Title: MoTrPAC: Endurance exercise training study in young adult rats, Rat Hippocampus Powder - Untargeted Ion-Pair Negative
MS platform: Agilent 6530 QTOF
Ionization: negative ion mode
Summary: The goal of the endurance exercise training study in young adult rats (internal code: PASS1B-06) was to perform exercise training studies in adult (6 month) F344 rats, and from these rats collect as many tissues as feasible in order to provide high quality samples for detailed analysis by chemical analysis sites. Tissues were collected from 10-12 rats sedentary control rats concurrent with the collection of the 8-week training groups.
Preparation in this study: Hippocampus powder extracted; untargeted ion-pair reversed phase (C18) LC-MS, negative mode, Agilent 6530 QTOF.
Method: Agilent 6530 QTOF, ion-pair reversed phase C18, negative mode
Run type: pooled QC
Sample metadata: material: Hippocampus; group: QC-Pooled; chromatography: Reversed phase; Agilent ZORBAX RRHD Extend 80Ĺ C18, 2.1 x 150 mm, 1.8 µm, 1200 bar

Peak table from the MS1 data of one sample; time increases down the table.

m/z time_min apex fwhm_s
504.216 16.08 3.5e3 9
700.435 16.08 2.0e3 7
1182.197 16.10 1.1e3 17
608.393 16.12 4.8e3 8
866.301 16.12 1.6e3 6
590.349 16.12 1.1e3 10
696.346 16.13 1.5e3 9
528.473 16.13 1.1e3 8
494.299 16.15 3.2e3 64
641.475 16.15 2.7e3 6
843.566 16.15 1.3e3 6
781.324 16.15 1.2e3 11
609.487 16.15 1.1e3 4
717.506 16.17 1.9e3 4
423.260 16.17 1.2e3 11
732.455 16.17 1.2e3 14
971.594 16.17 1.1e3 8
451.204 16.18 4.8e3 9
416.242 16.18 4.2e3 6
752.468 16.18 3.0e3 6
611.544 16.18 2.8e3 10
527.258 16.18 2.6e3 10
413.268 16.18 2.3e3 7
889.586 16.18 2.0e3 9
749.493 16.18 2.0e3 6
886.609 16.18 1.9e3 9
720.479 16.18 1.5e3 5
854.627 16.18 1.4e3 7
830.629 16.18 1.2e3 9
802.488 16.18 1.0e3 14
530.232 16.20 4.0e3 9
536.183 16.20 1.9e3 5
971.728 16.20 1.9e3 5
612.235 16.20 1.7e3 9
949.879 16.20 1.6e3 9
837.446 16.20 1.5e3 5
609.261 16.20 1.1e3 6
669.454 16.20 1.1e3 16
533.207 16.22 3.0e3 11
761.414 16.22 2.5e3 8
618.184 16.22 2.1e3 7
615.209 16.22 1.5e3 14
904.553 16.22 1.2e3 19
703.162 16.22 1.1e3 5
465.156 16.22 1.1e3 13
446.258 16.23 2.2e3 9
1026.199 16.23 2.0e3 6
452.207 16.23 1.1e3 10
463.160 16.25 2.0e3 9
634.269 16.28 4.6e3 7
974.180 16.28 3.6e3 7
804.226 16.28 3.4e3 6
889.202 16.28 2.6e3 7
1059.157 16.28 2.2e3 7
568.315 16.28 1.1e3 19
793.534 16.28 1.1e3 6
546.318 16.30 2.2e3 10
1144.132 16.30 1.7e3 7
418.299 16.30 1.0e3 7
933.543 16.32 1.6e3 49
931.530 16.32 1.5e3 35
629.443 16.33 1.0e3 5
569.358 16.35 1.5e3 15
898.509 16.35 1.1e3 16
859.511 16.35 1.1e3 27
444.315 16.37 2.5e3 6
929.112 16.37 1.1e3 49
854.515 16.37 1.1e3 31
490.333 16.37 1.1e3 6
566.101 16.37 1.0e3 45
492.318 16.38 1.9e3 11
826.491 16.38 1.6e3 30
1049.013 16.38 1.5e3 10
812.503 16.38 1.3e3 8
494.325 16.40 1.7e3 16
810.493 16.40 1.4e3 41
846.526 16.40 1.1e3 24
307.264 16.42 4.6e3 8
889.521 16.42 2.1e3 16
443.248 16.42 1.6e3 7
882.516 16.42 1.5e3 48
600.369 16.42 1.1e3 9
506.242 16.42 1.1e3 8
445.368 16.42 1.1e3 8
604.363 16.42 1.0e3 10
389.268 16.43 1.5e3 8
392.242 16.43 1.5e3 6
471.264 16.45 2.7e3 7
599.367 16.45 1.5e3 12
886.565 16.47 1.6e3 32
890.527 16.47 1.5e3 17
308.268 16.47 1.1e3 9
399.321 16.48 1.1e3 33
932.527 16.48 1.0e3 23
861.508 16.50 1.9e3 9
269.249 16.50 1.8e3 9
913.578 16.50 1.4e3 9
1115.500 16.52 3.5e3 10
351.252 16.52 1.9e3 7
231.944 16.52 1.5e3 30
354.228 16.52 1.4e3 5
580.344 16.52 1.2e3 6
828.506 16.52 1.1e3 35
881.512 16.53 1.2e3 23
937.577 16.53 1.1e3 10
1040.214 16.55 1.3e3 6
1074.171 16.55 1.0e3 6
1083.025 16.56 3.7e3 9
1094.014 16.56 2.0e3 9
1157.990 16.56 1.7e3 8
851.535 16.56 1.0e3 36
902.542 16.58 1.2e3 13
1137.503 16.58 1.0e3 14
401.899 16.60 3.7e3 17
527.309 16.60 1.2e3 7
571.854 16.61 3.3e3 51
571.372 16.61 1.1e3 14
998.746 16.61 1.0e3 30
295.265 16.63 1.5e3 6
459.329 16.63 1.4e3 6
748.486 16.63 1.3e3 16
820.577 16.63 1.1e3 7
572.313 16.63 1.0e3 12
819.592 16.65 2.5e3 21
934.518 16.65 1.8e3 39
112.986 16.65 1.2e3 18
1038.019 16.66 1.6e3 53
492.322 16.68 1.5e3 29
870.565 16.68 1.4e3 13
836.511 16.68 1.3e3 32
832.536 16.68 1.1e3 12
907.536 16.71 2.4e3 23
879.518 16.71 1.6e3 43
417.322 16.73 3.1e3 6
1019.491 16.73 1.3e3 15
962.545 16.73 1.2e3 10
651.404 16.73 1.2e3 4
904.558 16.75 1.3e3 12
835.515 16.75 1.3e3 19
935.553 16.75 1.3e3 12
870.577 16.75 1.2e3 6
652.411 16.75 1.1e3 9
929.550 16.75 1.1e3 8
551.359 16.78 3.8e3 7
614.355 16.78 3.8e3 7
736.522 16.78 1.3e3 29
900.588 16.78 1.2e3 28
458.332 16.80 1.9e3 8
891.536 16.80 1.8e3 36
402.297 16.80 1.5e3 11
590.391 16.80 1.0e3 12
889.564 16.80 1.0e3 8
963.489 16.81 1.3e3 25
847.569 16.81 1.3e3 18
880.516 16.83 1.8e3 28
801.607 16.83 1.1e3 8
415.325 16.83 1.1e3 6
796.552 16.85 2.0e3 32
640.370 16.85 1.4e3 8
491.324 16.85 1.1e3 43
1083.023 16.86 2.3e3 10
878.656 16.86 1.4e3 17
474.977 16.86 1.3e3 9
1073.009 16.86 1.3e3 7
915.528 16.88 1.2e3 48
1094.014 16.88 1.1e3 7
850.539 16.90 1.6e3 12
396.146 16.90 1.2e3 35
744.623 16.90 1.1e3 10
484.276 16.91 1.7e3 10
610.408 16.91 1.4e3 12
833.494 16.91 1.2e3 6
923.864 16.91 1.1e3 12
1018.012 16.93 3.5e3 10
547.396 16.93 2.5e3 6
1054.229 16.93 2.0e3 7
845.569 16.93 1.6e3 13
1060.496 16.93 1.5e3 10
1104.467 16.93 1.1e3 40
848.570 16.93 1.0e3 14
463.288 16.95 2.1e3 7
613.383 16.95 2.1e3 11
928.538 16.95 1.5e3 30
917.545 16.95 1.2e3 21
595.995 16.95 1.1e3 26
1133.453 16.95 1.1e3 21
878.516 16.96 2.6e3 39
390.312 16.96 1.7e3 9
935.553 16.96 1.4e3 14
209.950 16.98 2.4e3 10
903.466 16.98 1.6e3 9
838.545 16.98 1.1e3 13
903.572 16.98 1.1e3 25
613.560 17.00 4.4e3 12
454.223 17.00 1.7e3 9
636.423 17.00 1.7e3 12
931.531 17.00 1.5e3 25
63.993 17.00 1.4e3 14
467.171 17.00 1.1e3 10
649.526 17.01 4.6e3 8
